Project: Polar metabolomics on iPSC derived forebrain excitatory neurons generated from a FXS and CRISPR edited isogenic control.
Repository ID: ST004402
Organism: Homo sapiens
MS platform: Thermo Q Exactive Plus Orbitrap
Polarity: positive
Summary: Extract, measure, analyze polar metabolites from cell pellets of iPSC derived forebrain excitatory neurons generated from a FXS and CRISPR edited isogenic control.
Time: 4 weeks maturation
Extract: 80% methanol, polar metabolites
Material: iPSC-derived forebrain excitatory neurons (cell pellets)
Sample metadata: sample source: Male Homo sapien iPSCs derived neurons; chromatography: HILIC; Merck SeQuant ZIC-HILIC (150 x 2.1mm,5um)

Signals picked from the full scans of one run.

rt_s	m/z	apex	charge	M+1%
793	386.206	2.2e5	1	16
793	103.956	6.4e4	-	-
793	71.069	3.4e4	-	-
793	254.092	2.5e4	-	-
793	326.280	2.4e4	-	-
793	75.103	2.3e4	-	-
793	203.107	2.3e4	-	-
793	198.080	2.1e4	-	-
794	176.116	3.3e5	-	-
794	158.092	2.8e5	-	-
794	115.123	2.4e5	-	-
794	219.109	1.8e5	-	-
794	149.071	3.1e4	-	-
794	295.078	2.9e4	-	-
794	199.169	2.5e4	-	-
794	278.202	2.3e4	-	-
794	148.087	2.3e4	-	-
794	228.123	2.1e4	-	-
796	197.101	2.9e5	-	-
796	159.100	2.5e4	-	-
796	199.108	2.3e4	-	-
796	187.144	2.2e4	-	-
796	238.144	1.8e4	-	-
797	175.112	1.6e5	-	-
797	157.108	5.6e4	-	-
797	317.060	4.9e4	-	-
797	292.198	2.6e4	-	-
797	227.102	2.4e4	-	-
797	83.050	2.1e4	-	-
797	212.165	2.0e4	-	-
799	175.125	1.2e5	-	-
799	175.129	6.6e4	-	-
799	219.083	6.0e4	-	-
799	179.090	3.5e4	-	-
799	106.053	3.1e4	-	-
799	204.171	2.9e4	-	-
799	81.070	2.4e4	-	-
799	177.119	2.4e4	-	-
799	509.006	2.2e4	-	-
799	256.890	2.1e4	-	-
799	164.115	1.9e4	-	-
800	70.066	2.9e5	-	-
800	175.111	1.4e5	-	-
800	177.123	9.6e4	-	-
800	118.082	7.6e4	-	-
800	74.090	4.4e4	-	-
800	175.140	3.7e4	-	-
800	167.107	2.6e4	-	-
800	116.073	2.1e4	-	-
802	100.112	4.1e5	-	-
802	166.097	3.2e4	-	-
802	114.103	2.9e4	-	-
802	167.090	2.1e4	-	-
802	153.091	2.0e4	-	-
802	107.049	2.0e4	-	-
803	118.082	7.1e4	-	-
803	175.098	4.2e4	-	-
803	281.939	4.0e4	-	-
803	74.103	3.9e4	-	-
803	175.143	3.0e4	-	-
803	160.116	3.0e4	-	-
803	373.321	2.7e4	-	-
803	238.114	2.5e4	-	-
803	159.076	2.3e4	-	-
803	155.107	2.1e4	-	-
805	183.169	2.6e4	-	-
805	97.065	2.4e4	-	-
805	251.200	2.0e4	-	-
806	149.082	2.7e4	-	-
807	229.166	4.2e4	-	-
807	260.011	2.2e4	-	-
807	198.124	2.0e4	-	-
807	164.070	1.9e4	-	-
807	244.896	1.9e4	-	-
809	322.873	2.3e4	-	-
809	116.127	1.8e4	-	-
810	95.061	4.2e5	-	-
810	70.066	2.8e5	-	-
810	120.056	2.8e4	-	-
810	132.077	2.6e4	-	-
810	111.075	2.4e4	-	-
810	108.081	2.4e4	-	-
810	185.128	2.2e4	-	-
810	181.122	1.9e4	-	-
812	239.106	6.3e4	-	-
812	235.913	5.2e4	-	-
812	179.154	5.1e4	-	-
812	316.961	3.0e4	-	-
812	137.082	2.3e4	-	-
812	180.138	2.1e4	-	-
813	115.123	2.5e5	-	-
813	303.921	5.6e4	-	-
813	212.106	5.0e4	-	-
813	299.949	2.4e4	-	-
813	180.904	2.4e4	-	-
813	188.107	2.3e4	-	-
813	240.108	2.1e4	-	-
813	181.097	2.0e4	-	-
813	138.103	1.9e4	-	-
815	81.070	2.9e4	-	-
